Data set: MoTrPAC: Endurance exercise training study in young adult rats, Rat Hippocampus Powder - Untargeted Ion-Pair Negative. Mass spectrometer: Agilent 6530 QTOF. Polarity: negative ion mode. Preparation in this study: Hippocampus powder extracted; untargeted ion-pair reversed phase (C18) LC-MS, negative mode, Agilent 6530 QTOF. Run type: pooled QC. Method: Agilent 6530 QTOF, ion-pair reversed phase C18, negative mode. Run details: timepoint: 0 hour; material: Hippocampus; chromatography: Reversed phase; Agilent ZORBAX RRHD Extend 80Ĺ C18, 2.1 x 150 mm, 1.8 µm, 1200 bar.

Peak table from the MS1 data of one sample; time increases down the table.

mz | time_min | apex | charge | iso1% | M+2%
757.037 | 13.50 | 1.7e3 | - | - | -
677.036 | 13.50 | 1.7e3 | - | - | -
719.038 | 13.50 | 1.6e3 | - | - | -
773.046 | 13.50 | 1.6e3 | - | - | -
819.057 | 13.50 | 1.6e3 | - | - | -
723.044 | 13.50 | 1.5e3 | - | - | -
729.045 | 13.50 | 1.5e3 | - | - | -
691.032 | 13.50 | 1.4e3 | - | - | -
740.055 | 13.50 | 1.4e3 | - | - | -
637.027 | 13.50 | 1.3e3 | - | - | -
875.052 | 13.50 | 1.3e3 | - | - | -
891.053 | 13.50 | 1.3e3 | 1 | 63 | -
690.047 | 13.50 | 1.2e3 | - | - | -
671.036 | 13.50 | 1.2e3 | - | - | -
931.053 | 13.50 | 1.1e3 | - | - | -
883.049 | 13.50 | 1.1e3 | - | - | -
593.020 | 13.50 | 9.7e2 | - | - | -
965.059 | 13.50 | 9.5e2 | - | - | -
642.039 | 13.50 | 9.2e2 | - | - | -
949.058 | 13.50 | 9.1e2 | - | - | -
835.051 | 13.52 | 1.8e3 | - | - | -
775.047 | 13.52 | 1.7e3 | - | - | -
823.042 | 13.52 | 1.6e3 | 1 | 47 | -
861.045 | 13.52 | 1.5e3 | - | - | -
711.039 | 13.52 | 1.5e3 | - | - | -
899.060 | 13.52 | 1.3e3 | 1 | 56 | -
881.053 | 13.52 | 1.2e3 | - | - | -
928.064 | 13.52 | 9.8e2 | - | - | -
852.045 | 13.52 | 9.0e2 | - | - | -
621.029 | 13.52 | 6.6e2 | - | - | -
989.081 | 13.52 | 6.2e2 | - | - | -
815.048 | 13.54 | 1.7e3 | - | - | -
795.044 | 13.54 | 1.5e3 | - | - | -
729.038 | 13.54 | 1.4e3 | - | - | -
754.049 | 13.54 | 1.3e3 | - | - | -
885.061 | 13.54 | 1.2e3 | 1 | 68 | -
895.062 | 13.54 | 1.2e3 | - | - | -
850.048 | 13.54 | 1.2e3 | - | - | -
808.043 | 13.54 | 1.1e3 | - | - | -
464.301 | 13.54 | 1.0e3 | - | - | -
702.048 | 13.54 | 1.0e3 | - | - | -
644.032 | 13.54 | 8.1e2 | - | - | -
971.081 | 13.54 | 7.6e2 | - | - | -
845.051 | 13.55 | 1.8e3 | 1 | 50 | 86
316.921 | 13.55 | 1.7e3 | - | - | -
715.039 | 13.55 | 1.6e3 | - | - | -
765.044 | 13.55 | 1.6e3 | - | - | -
873.065 | 13.55 | 1.6e3 | - | - | -
830.059 | 13.55 | 1.5e3 | - | - | -
907.059 | 13.55 | 1.4e3 | 1 | 68 | -
748.051 | 13.55 | 1.4e3 | - | - | -
695.041 | 13.55 | 1.4e3 | - | - | -
752.050 | 13.55 | 1.2e3 | - | - | -
511.020 | 13.55 | 1.2e3 | - | - | -
627.030 | 13.55 | 1.1e3 | - | - | -
659.045 | 13.55 | 1.0e3 | 1 | 68 | -
676.046 | 13.55 | 9.7e2 | - | - | -
941.066 | 13.55 | 9.5e2 | - | - | -
617.083 | 13.55 | 9.5e2 | - | - | -
672.055 | 13.55 | 9.4e2 | - | - | -
923.070 | 13.55 | 9.2e2 | - | - | -
858.047 | 13.55 | 9.2e2 | - | - | -
967.072 | 13.55 | 9.0e2 | - | - | -
651.042 | 13.55 | 8.7e2 | - | - | -
595.997 | 13.55 | 8.5e2 | - | - | -
920.071 | 13.55 | 7.6e2 | - | - | -
958.073 | 13.55 | 6.1e2 | - | - | -
597.049 | 13.55 | 5.8e2 | - | - | -
727.042 | 13.57 | 2.0e3 | - | - | -
825.053 | 13.57 | 1.9e3 | 1 | 63 | -
761.042 | 13.57 | 1.9e3 | - | - | -
909.071 | 13.57 | 1.7e3 | - | - | -
717.043 | 13.57 | 1.6e3 | 1 | 62 | -
735.049 | 13.57 | 1.5e3 | - | - | -
783.045 | 13.57 | 1.5e3 | - | - | -
683.034 | 13.57 | 1.5e3 | - | - | -
766.055 | 13.57 | 1.3e3 | - | - | -
701.037 | 13.57 | 1.3e3 | - | - | -
871.050 | 13.57 | 1.3e3 | - | - | -
901.062 | 13.57 | 1.2e3 | - | - | -
736.043 | 13.57 | 1.2e3 | - | - | -
667.032 | 13.57 | 1.1e3 | - | - | -
915.046 | 13.57 | 1.1e3 | - | - | -
645.026 | 13.57 | 1.0e3 | - | - | -
933.067 | 13.57 | 9.8e2 | - | - | -
694.050 | 13.57 | 9.3e2 | - | - | -
623.016 | 13.57 | 8.7e2 | - | - | -
646.042 | 13.57 | 8.5e2 | - | - | -
916.071 | 13.57 | 7.0e2 | - | - | -
554.010 | 13.57 | 5.6e2 | - | - | -
447.136 | 13.59 | 1.9e3 | - | - | -
739.047 | 13.59 | 1.9e3 | - | - | -
795.035 | 13.59 | 1.9e3 | - | - | -
833.062 | 13.59 | 1.7e3 | - | - | -
839.045 | 13.59 | 1.6e3 | - | - | -
745.040 | 13.59 | 1.5e3 | 1 | 67 | -
633.034 | 13.59 | 1.5e3 | - | - | -
742.045 | 13.59 | 1.5e3 | - | - | -
813.046 | 13.59 | 1.5e3 | - | - | -
693.026 | 13.59 | 1.5e3 | - | - | -
